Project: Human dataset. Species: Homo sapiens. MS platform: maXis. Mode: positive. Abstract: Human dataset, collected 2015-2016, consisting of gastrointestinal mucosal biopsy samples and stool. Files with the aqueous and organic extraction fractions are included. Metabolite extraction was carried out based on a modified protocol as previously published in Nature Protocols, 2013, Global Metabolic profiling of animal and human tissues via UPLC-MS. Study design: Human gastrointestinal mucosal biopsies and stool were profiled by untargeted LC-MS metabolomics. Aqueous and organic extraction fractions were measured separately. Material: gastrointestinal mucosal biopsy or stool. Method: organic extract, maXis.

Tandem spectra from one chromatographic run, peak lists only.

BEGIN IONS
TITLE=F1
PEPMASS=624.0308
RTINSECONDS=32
393.969 3
455.986 2
475.991 3
477.987 5
540.004 11
558.013 3
622.029 100
624.030 2
END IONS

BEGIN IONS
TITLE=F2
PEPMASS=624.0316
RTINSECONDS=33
393.968 3
455.986 2
475.990 4
477.987 5
540.004 12
558.014 4
622.028 100
624.031 3
END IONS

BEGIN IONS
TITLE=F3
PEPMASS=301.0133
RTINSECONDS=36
107.061 15
108.068 22
159.076 7
169.062 11
170.069 8
184.072 6
185.080 67
186.089 100
187.091 12
204.031 20
219.041 6
221.057 63
222.062 12
223.054 18
END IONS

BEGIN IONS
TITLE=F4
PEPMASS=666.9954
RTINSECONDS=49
186.965 7
351.970 7
363.156 6
455.968 6
456.890 7
457.995 6
519.990 10
540.002 10
549.656 7
582.019 7
621.792 7
622.025 100
623.027 13
624.042 8
END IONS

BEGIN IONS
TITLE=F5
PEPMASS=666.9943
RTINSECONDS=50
289.944 7
354.073 6
415.965 7
438.007 8
485.310 7
504.032 8
519.996 12
540.003 10
558.010 14
582.009 9
602.019 7
603.024 9
622.025 100
623.024 18
END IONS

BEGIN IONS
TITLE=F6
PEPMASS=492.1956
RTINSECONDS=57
172.042 66
173.049 13
190.053 96
208.064 53
265.121 23
266.029 33
283.131 56
284.038 51
285.127 100
301.141 20
302.049 40
303.139 47
379.113 44
397.124 49
END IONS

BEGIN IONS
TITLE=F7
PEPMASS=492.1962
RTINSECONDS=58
172.043 100
190.054 58
206.068 11
208.063 32
265.119 18
266.028 17
283.131 41
284.041 31
285.126 43
301.140 33
302.048 30
303.136 59
379.112 28
397.124 22
END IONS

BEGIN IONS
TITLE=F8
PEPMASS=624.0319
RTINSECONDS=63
331.951 2
393.968 4
413.974 2
415.970 2
455.986 3
475.992 4
477.987 5
540.004 13
558.014 3
622.028 100
624.030 2
END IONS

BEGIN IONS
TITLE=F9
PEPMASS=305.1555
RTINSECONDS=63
48.959 11
133.064 11
142.067 12
151.071 18
152.040 12
161.136 21
170.047 16
172.043 15
188.053 22
190.055 16
190.101 11
199.149 10
265.118 13
305.155 100
END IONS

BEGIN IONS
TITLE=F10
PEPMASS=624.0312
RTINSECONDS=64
393.969 3
415.970 2
455.984 3
475.991 4
477.988 5
540.004 12
558.014 4
622.028 100
624.033 2
END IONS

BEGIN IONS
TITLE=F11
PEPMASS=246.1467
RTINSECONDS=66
114.088 16
133.065 16
136.072 100
142.070 18
151.074 69
152.036 21
152.077 8
153.067 8
160.020 8
160.079 16
167.105 9
170.046 30
188.057 14
206.069 19
END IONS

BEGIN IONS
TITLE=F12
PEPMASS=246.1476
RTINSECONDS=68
95.016 7
107.046 7
107.060 11
114.090 18
133.064 7
136.072 100
142.068 17
151.074 61
152.037 15
160.079 29
170.047 32
171.057 7
188.058 14
199.107 11
END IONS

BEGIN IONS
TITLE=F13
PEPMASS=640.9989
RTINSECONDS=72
73.894 13
136.075 11
145.021 12
393.087 11
394.985 12
412.671 11
432.918 12
501.986 14
540.016 13
582.010 18
599.955 12
602.018 100
603.030 19
637.981 12
END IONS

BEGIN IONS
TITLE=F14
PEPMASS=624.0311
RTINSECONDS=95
393.968 3
413.973 2
455.985 2
475.991 3
477.987 5
540.004 12
558.014 4
622.028 100
END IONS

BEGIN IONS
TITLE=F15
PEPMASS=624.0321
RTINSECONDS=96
393.968 3
455.984 3
475.991 3
477.988 5
540.004 13
558.014 4
622.029 100
624.031 2
END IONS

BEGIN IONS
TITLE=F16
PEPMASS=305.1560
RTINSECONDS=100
105.064 9
120.020 10
136.132 11
148.062 10
169.032 10
172.043 12
179.887 10
180.890 11
188.062 10
189.985 11
203.183 10
206.067 11
217.207 14
305.157 100
END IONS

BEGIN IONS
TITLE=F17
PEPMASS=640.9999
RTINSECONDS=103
146.973 11
227.231 11
254.783 12
288.930 11
470.842 12
538.005 14
539.989 12
582.007 13
586.120 11
602.021 100
602.553 15
603.024 28
622.028 14
626.430 12
END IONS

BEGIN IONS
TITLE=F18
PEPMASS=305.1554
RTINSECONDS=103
110.074 12
110.977 13
127.861 12
128.888 14
129.019 14
129.100 12
145.108 14
151.011 12
161.023 12
163.886 13
182.886 13
193.078 12
247.860 13
305.156 100
END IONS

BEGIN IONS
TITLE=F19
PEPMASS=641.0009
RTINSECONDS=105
262.921 12
268.915 12
303.922 15
318.984 13
393.975 19
455.995 18
464.394 13
518.001 19
538.009 14
540.009 16
562.005 19
602.019 100
602.304 12
603.024 25
END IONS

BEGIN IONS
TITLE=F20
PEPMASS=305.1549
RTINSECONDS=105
105.068 10
135.090 10
151.008 11
163.148 10
177.893 9
179.871 9
184.945 9
187.144 10
189.129 11
189.159 11
192.942 10
201.041 9
212.919 11
305.155 100
END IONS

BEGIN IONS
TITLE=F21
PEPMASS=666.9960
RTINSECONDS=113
123.996 10
229.933 14
249.998 12
353.983 14
373.962 11
380.813 12
394.136 10
477.989 18
497.999 12
540.007 18
542.001 12
602.018 37
622.029 100
623.030 18
END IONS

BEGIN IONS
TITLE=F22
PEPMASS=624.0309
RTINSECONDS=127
393.969 3
455.986 2
475.991 3
477.987 5
540.004 11
558.013 4
622.028 100
624.031 3
END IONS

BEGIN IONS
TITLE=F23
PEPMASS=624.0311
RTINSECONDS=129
393.968 3
455.985 2
475.991 3
477.987 5
540.004 13
558.015 4
622.028 100
624.030 2
END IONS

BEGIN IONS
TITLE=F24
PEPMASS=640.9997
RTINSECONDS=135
152.055 10
358.952 9
360.049 9
394.969 9
417.157 9
467.195 10
514.064 9
541.003 13
559.143 10
582.012 15
602.018 100
603.030 13
607.192 10
618.001 10
END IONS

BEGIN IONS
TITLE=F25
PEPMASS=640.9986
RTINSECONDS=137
129.105 10
225.105 11
259.138 10
300.173 10
338.004 10
412.946 10
448.133 10
468.180 10
518.007 15
562.001 12
602.020 100
603.025 16
620.999 11
640.991 10
END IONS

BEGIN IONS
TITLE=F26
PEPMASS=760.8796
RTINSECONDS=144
169.096 69
213.085 32
240.133 33
259.090 25
284.119 23
342.126 100
360.139 34
413.167 54
432.170 30
444.242 52
545.792 27
612.329 41
677.961 30
695.977 28
END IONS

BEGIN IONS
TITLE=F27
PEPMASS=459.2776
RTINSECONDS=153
129.100 16
133.084 100
136.073 28
140.069 18
165.076 14
177.111 17
197.124 15
215.109 18
221.142 15
242.119 14
271.113 16
318.175 13
352.194 13
452.273 18
END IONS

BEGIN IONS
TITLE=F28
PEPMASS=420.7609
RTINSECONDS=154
130.085 21
147.112 21
155.079 100
159.113 13
187.069 23
199.179 42
218.147 30
256.125 22
284.122 73
285.126 13
300.152 14
307.674 17
369.210 21
397.203 28
END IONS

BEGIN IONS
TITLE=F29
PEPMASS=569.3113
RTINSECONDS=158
120.080 2
129.101 2
130.065 2
169.137 2
187.110 2
229.149 2
240.130 2
244.125 2
244.160 2
256.133 2
270.112 2
297.129 2
313.159 2
569.312 100
END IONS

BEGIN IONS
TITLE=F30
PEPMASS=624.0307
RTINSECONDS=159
393.968 3
413.975 2
455.984 2
475.990 3
477.987 4
540.004 12
558.014 4
622.028 100
624.031 2
END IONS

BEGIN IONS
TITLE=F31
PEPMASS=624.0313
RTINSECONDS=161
393.968 3
413.974 2
415.969 3
455.985 2
475.992 3
477.987 5
540.004 12
558.014 4
622.028 100
624.031 2
END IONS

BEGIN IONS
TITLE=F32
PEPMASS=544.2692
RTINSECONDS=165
120.078 37
129.099 21
147.110 19
156.008 100
181.100 24
203.115 28
248.156 22
285.015 49
287.011 24
313.158 22
344.192 28
358.165 25
446.255 26
447.251 19
END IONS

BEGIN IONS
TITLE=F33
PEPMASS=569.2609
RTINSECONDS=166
108.042 8
130.014 2
156.009 100
157.011 5
158.004 3
237.118 3
285.016 73
286.018 6
287.012 20
END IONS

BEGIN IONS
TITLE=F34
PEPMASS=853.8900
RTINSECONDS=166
120.079 30
207.118 39
235.114 41
237.116 100
238.120 26
265.112 84
285.014 38
287.131 23
589.264 23
599.282 30
648.319 26
648.794 27
721.820 24
853.890 25
END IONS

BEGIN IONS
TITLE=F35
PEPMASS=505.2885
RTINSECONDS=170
102.065 29
133.063 23
133.083 100
175.100 28
175.122 18
177.111 39
215.139 22
224.107 23
249.106 19
261.077 20
287.146 18
321.121 23
343.902 17
347.161 23
END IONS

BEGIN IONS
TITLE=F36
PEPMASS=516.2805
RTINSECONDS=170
124.079 11
131.071 9
133.086 34
134.088 10
144.072 12
147.110 18
155.097 15
166.090 12
177.109 30
239.147 10
271.185 14
313.095 9
513.772 14
516.280 100
END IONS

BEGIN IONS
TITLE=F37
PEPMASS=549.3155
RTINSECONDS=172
131.068 22
133.084 100
141.100 18
144.077 63
155.097 19
166.085 24
177.111 81
221.133 30
251.120 17
307.145 26
344.183 19
465.249 21
466.034 18
493.999 21
END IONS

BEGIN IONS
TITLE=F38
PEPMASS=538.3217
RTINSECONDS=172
102.064 56
104.058 41
115.076 45
133.084 62
146.093 72
197.123 60
203.133 45
213.081 51
239.152 100
256.095 55
265.173 49
281.101 40
307.155 55
369.257 48
END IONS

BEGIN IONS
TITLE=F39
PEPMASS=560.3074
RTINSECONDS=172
102.067 23
110.072 9
124.079 19
133.084 54
144.073 10
155.098 15
166.096 7
177.111 15
261.039 9
267.124 9
277.102 8
387.197 9
557.290 9
560.306 100
END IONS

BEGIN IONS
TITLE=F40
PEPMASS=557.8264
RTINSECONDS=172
102.067 46
120.078 32
124.080 50
133.086 100
144.073 29
146.093 36
155.098 26
168.106 22
177.111 28
178.119 25
181.057 23
221.138 30
229.156 21
241.137 22
END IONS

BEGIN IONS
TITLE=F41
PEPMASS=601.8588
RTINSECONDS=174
102.068 37
124.080 20
133.086 100
136.077 14
144.076 36
146.094 23
155.099 33
166.087 19
177.112 46
188.101 16
221.138 20
312.157 14
325.183 12
532.947 11
END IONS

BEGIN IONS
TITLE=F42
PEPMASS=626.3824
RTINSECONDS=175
124.082 3
133.085 6
394.973 4
476.002 4
477.992 5
479.002 5
540.010 6
541.012 18
542.017 6
559.022 7
622.033 12
623.037 100
623.120 4
624.038 37
END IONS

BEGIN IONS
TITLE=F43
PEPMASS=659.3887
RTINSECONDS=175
124.081 15
131.073 12
133.088 100
134.087 16
144.077 26
157.086 15
166.090 22
177.113 38
210.121 12
221.138 28
222.139 14
287.152 17
569.318 20
602.026 13
END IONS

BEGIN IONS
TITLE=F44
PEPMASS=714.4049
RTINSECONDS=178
102.067 14
124.080 31
131.068 11
133.086 59
134.089 12
144.072 15
166.088 15
177.112 34
214.117 10
265.164 12
309.168 11
591.313 11
712.393 10
714.399 100
END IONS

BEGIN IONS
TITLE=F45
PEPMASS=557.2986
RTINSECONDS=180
102.064 33
124.076 23
133.081 100
134.084 16
144.072 76
146.087 20
155.095 18
166.083 37
177.106 69
221.131 25
375.185 18
481.245 15
555.284 33
555.618 29
END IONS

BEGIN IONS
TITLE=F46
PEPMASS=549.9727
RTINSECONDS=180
102.064 57
111.071 21
117.088 12
124.076 33
131.065 13
133.081 100
144.072 25
146.087 12
155.094 36
166.082 13
177.106 47
210.112 12
221.132 16
507.264 9
END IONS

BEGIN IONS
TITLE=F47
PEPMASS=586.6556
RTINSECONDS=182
102.065 25
124.077 36
133.083 100
144.071 61
146.090 25
166.084 32
177.105 63
188.097 34
221.133 21
343.155 97
349.166 18
481.255 30
557.996 29
584.980 27
END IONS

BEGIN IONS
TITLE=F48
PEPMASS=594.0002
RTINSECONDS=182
102.064 35
117.088 14
124.075 14
131.064 11
133.082 100
134.082 17
144.072 43
146.088 21
155.093 24
166.084 24
177.104 55
178.111 12
319.104 11
591.300 11
END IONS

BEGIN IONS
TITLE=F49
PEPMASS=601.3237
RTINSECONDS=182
102.065 44
124.076 35
133.081 100
144.072 35
146.090 32
166.083 27
175.093 18
177.107 88
184.066 45
210.108 21
319.032 17
319.100 18
552.298 18
601.316 90
END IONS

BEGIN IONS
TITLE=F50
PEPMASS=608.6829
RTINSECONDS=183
102.064 46
112.052 20
124.076 28
129.101 23
133.081 100
144.069 18
146.087 35
155.094 19
166.084 16
173.123 13
175.093 15
177.106 34
196.079 16
265.110 16
END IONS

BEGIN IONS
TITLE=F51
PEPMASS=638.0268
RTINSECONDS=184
102.064 48
111.069 11
117.087 21
124.077 46
133.082 100
144.074 15
146.090 16
155.092 17
166.086 17
168.107 12
175.089 12
177.107 56
221.133 13
227.094 12
END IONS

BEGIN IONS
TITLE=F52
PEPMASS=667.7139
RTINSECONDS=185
102.064 49
124.075 21
131.064 10
133.082 100
137.055 11
144.072 14
146.089 23
155.092 21
166.084 18
168.101 22
177.108 61
188.092 9
221.131 15
232.129 15
END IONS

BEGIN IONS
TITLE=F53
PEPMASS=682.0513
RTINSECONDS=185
102.064 61
124.074 23
133.083 100
144.075 17
146.086 26
155.092 23
166.082 19
177.107 34
209.076 16
210.109 18
221.131 29
232.123 16
323.135 15
622.014 17
END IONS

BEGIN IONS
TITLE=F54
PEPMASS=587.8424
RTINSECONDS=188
102.066 57
113.057 9
117.092 8
124.079 48
133.085 100
144.075 25
146.093 37
155.097 14
166.089 14
177.111 50
178.115 8
188.100 15
221.135 14
558.021 11
END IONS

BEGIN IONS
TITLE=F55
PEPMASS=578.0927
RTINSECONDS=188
102.067 50
111.070 20
124.079 43
133.085 100
138.031 14
144.078 19
146.093 19
155.098 27
160.042 14
166.087 18
168.101 14
177.111 60
190.116 14
218.101 15
END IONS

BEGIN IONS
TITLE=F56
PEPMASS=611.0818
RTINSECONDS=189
102.062 40
111.065 6
117.083 6
124.073 32
131.060 8
133.078 100
144.068 14
146.085 23
155.090 16
166.080 7
168.095 7
177.101 48
188.090 12
221.128 7
END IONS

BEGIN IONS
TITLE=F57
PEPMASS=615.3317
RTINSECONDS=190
102.061 38
112.043 13
124.074 35
131.059 14
133.078 100
144.068 51
146.083 30
155.090 12
160.038 20
166.080 31
168.096 25
175.089 14
177.102 59
221.122 19
END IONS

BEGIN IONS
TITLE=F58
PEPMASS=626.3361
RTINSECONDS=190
102.062 13
124.073 6
133.078 23
144.068 7
146.085 6
155.091 6
166.079 9
177.100 9
540.979 17
541.983 7
558.983 6
621.990 6
622.996 100
623.997 36
END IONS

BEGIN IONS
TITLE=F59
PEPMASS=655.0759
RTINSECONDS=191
102.057 42
117.079 6
124.068 40
133.072 100
134.076 7
144.062 19
146.079 26
155.083 12
166.073 15
168.091 6
175.077 10
177.094 51
188.083 6
221.116 13
END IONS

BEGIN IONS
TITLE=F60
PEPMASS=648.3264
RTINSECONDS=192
102.058 41
124.067 47
133.071 100
144.061 31
146.079 30
155.081 17
166.072 30
168.085 15
175.080 17
177.094 59
188.086 19
221.115 18
232.107 25
437.188 19
END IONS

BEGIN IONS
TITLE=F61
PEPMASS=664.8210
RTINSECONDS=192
102.057 41
117.079 6
124.068 39
133.072 100
144.062 17
146.078 25
155.083 16
166.074 7
168.089 11
175.074 6
177.094 55
178.094 6
188.082 8
221.116 12
END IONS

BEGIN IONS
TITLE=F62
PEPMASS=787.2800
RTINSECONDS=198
102.075 40
113.068 9
124.089 39
131.079 9
133.095 100
134.100 12
144.086 19
146.104 34
155.108 27
166.100 10
177.124 75
188.115 9
199.139 11
221.153 16
END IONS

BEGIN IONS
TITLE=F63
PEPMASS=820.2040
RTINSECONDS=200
102.063 53
113.052 11
124.074 40
133.079 100
144.068 14
146.086 31
155.090 16
159.093 9
166.080 9
168.098 12
175.086 10
177.103 56
199.116 8
221.128 17
END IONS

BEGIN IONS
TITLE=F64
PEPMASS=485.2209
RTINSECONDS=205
102.051 57
124.061 51
133.065 100
133.087 18
146.070 24
152.033 22
177.085 16
178.090 20
196.053 22
221.101 33
284.099 20
425.161 16
437.164 21
481.194 17
END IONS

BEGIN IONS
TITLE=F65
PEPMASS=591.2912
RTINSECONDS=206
102.056 43
124.066 48
133.071 100
138.017 12
144.060 39
146.077 30
155.081 16
166.070 25
174.053 15
177.092 100
188.081 19
190.098 10
221.112 19
277.066 14
END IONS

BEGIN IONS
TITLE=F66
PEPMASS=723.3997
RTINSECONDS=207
102.063 32
124.075 26
133.078 100
144.069 84
146.085 55
166.081 43
168.097 26
177.103 82
182.051 25
188.093 53
210.105 46
221.125 43
232.118 23
254.127 31
END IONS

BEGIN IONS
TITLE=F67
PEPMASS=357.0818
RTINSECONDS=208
103.048 18
105.066 32
133.057 100
134.061 22
135.072 17
168.000 18
189.012 45
207.022 88
208.021 17
225.031 65
226.034 22
243.040 64
244.040 22
268.147 20
END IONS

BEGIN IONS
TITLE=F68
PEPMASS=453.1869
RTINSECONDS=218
122.084 11
151.081 12
181.092 13
211.088 12
217.099 11
269.106 12
275.094 13
283.131 12
307.146 16
313.200 13
353.128 12
393.982 11
419.446 12
453.185 100
END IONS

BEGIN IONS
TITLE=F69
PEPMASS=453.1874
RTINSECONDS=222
124.080 18
187.106 14
189.047 13
237.108 14
249.154 15
251.124 16
261.123 13
262.986 12
275.122 18
323.219 13
359.252 13
380.840 13
433.936 13
453.186 100
END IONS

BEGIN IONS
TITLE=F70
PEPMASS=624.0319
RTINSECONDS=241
331.952 2
393.969 3
415.969 2
455.986 3
475.991 3
477.986 5
540.004 12
558.014 4
622.029 100
624.032 2
END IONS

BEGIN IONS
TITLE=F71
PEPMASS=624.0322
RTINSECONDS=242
331.953 2
393.969 3
413.975 2
455.985 3
475.992 3
477.987 5
540.005 12
558.015 4
622.029 100
624.032 2
END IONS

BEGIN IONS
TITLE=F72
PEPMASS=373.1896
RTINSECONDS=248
167.019 14
170.099 10
257.091 15
258.086 10
259.178 13
261.060 100
262.061 17
274.116 43
297.986 10
317.123 32
318.126 13
330.176 13
355.171 9
373.185 18
END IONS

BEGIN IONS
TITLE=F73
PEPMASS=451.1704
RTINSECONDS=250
129.101 7
132.870 7
133.063 36
134.067 12
139.007 8
223.094 7
225.971 7
246.113 8
274.284 8
321.150 7
331.208 8
386.920 8
393.086 9
451.172 100
END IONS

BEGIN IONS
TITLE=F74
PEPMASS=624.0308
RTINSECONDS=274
393.969 3
455.985 2
475.991 3
477.988 5
540.004 11
558.013 4
622.028 100
END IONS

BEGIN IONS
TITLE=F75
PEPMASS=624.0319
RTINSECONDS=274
331.952 2
393.970 3
413.975 2
455.986 2
475.991 3
477.988 5
540.004 13
541.005 2
558.015 5
622.028 100
624.032 2
END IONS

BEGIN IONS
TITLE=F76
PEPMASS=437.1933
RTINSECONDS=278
153.126 4
229.044 4
279.118 4
302.192 4
303.111 6
307.191 4
308.129 4
308.922 4
323.148 4
362.092 4
365.022 4
410.296 4
435.308 6
437.191 100
END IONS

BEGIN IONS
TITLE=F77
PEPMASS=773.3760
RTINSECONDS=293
175.015 13
176.018 2
184.072 4
227.047 4
231.075 4
232.079 2
275.064 7
276.068 2
331.129 100
332.131 13
387.191 65
388.197 18
389.195 4
437.193 3
END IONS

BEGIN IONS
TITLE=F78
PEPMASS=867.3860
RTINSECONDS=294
123.041 4
219.107 3
420.033 4
437.191 50
438.191 18
439.086 4
439.193 9
453.167 100
453.293 3
454.172 26
455.174 8
505.189 4
547.082 3
612.612 4
END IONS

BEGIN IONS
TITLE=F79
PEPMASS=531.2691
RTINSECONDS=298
107.084 3
117.068 2
118.085 2
119.085 100
120.087 10
129.052 2
133.063 17
135.079 7
263.124 10
END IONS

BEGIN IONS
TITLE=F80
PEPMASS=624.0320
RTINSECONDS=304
393.969 4
413.975 3
415.969 2
455.985 3
475.992 3
477.987 5
540.004 12
558.014 4
622.028 100
624.030 3
END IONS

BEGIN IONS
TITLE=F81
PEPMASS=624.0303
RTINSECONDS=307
393.969 3
413.974 2
455.984 2
475.992 3
477.988 4
540.004 13
541.007 2
558.014 4
622.028 100
624.031 2
END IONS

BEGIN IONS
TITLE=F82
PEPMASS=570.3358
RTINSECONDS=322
125.012 16
163.014 15
163.944 16
180.077 14
184.072 100
217.198 14
220.123 14
257.177 15
312.125 19
321.203 17
340.116 14
368.180 14
457.272 14
467.316 14
END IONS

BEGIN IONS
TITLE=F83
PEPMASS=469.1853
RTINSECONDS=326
105.050 9
110.068 9
172.015 12
184.068 15
184.108 13
197.079 18
235.168 9
300.253 9
316.126 9
329.006 12
355.069 10
367.118 11
421.166 9
469.184 100
END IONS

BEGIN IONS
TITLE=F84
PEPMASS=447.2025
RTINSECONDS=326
132.104 55
133.064 76
179.110 70
214.844 55
220.064 67
241.065 80
291.687 68
297.123 66
317.137 57
319.194 67
341.320 54
349.216 55
391.146 100
447.200 83
END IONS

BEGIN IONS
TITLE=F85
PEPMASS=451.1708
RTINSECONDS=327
121.098 6
125.001 12
162.912 7
177.014 8
184.074 9
192.945 8
193.108 7
205.001 7
249.170 7
271.192 8
311.253 15
312.310 7
365.064 9
451.172 100
END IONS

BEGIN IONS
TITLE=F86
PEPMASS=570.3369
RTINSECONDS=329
104.107 13
125.000 6
184.073 100
185.075 6
222.087 8
239.087 5
256.095 10
299.114 8
312.117 14
337.203 7
383.199 6
412.206 6
455.183 6
473.190 6
END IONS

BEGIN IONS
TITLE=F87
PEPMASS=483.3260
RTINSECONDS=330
98.985 5
104.108 29
119.118 4
124.997 10
125.023 4
184.072 100
185.074 9
185.156 4
231.016 5
299.255 11
311.255 4
366.733 4
417.158 4
464.310 5
END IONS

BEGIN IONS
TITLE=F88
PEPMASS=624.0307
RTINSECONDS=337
393.969 3
415.970 2
455.984 2
475.992 3
477.987 5
540.004 13
558.013 4
622.028 100
624.032 2
END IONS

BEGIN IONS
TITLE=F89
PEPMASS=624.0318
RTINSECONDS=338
393.969 4
413.975 2
455.985 3
475.992 3
477.987 5
540.004 12
541.008 2
558.013 4
622.028 100
624.033 2
END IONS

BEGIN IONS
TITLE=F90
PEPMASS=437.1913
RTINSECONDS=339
125.000 9
132.099 8
153.069 10
176.000 9
211.067 8
264.267 100
264.308 9
265.266 12
277.874 8
282.279 25
283.280 10
303.116 12
418.285 9
437.191 39
END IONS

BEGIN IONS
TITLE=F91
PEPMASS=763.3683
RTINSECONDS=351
184.072 52
185.077 6
393.179 100
394.181 25
395.184 5
760.583 2
761.582 2
END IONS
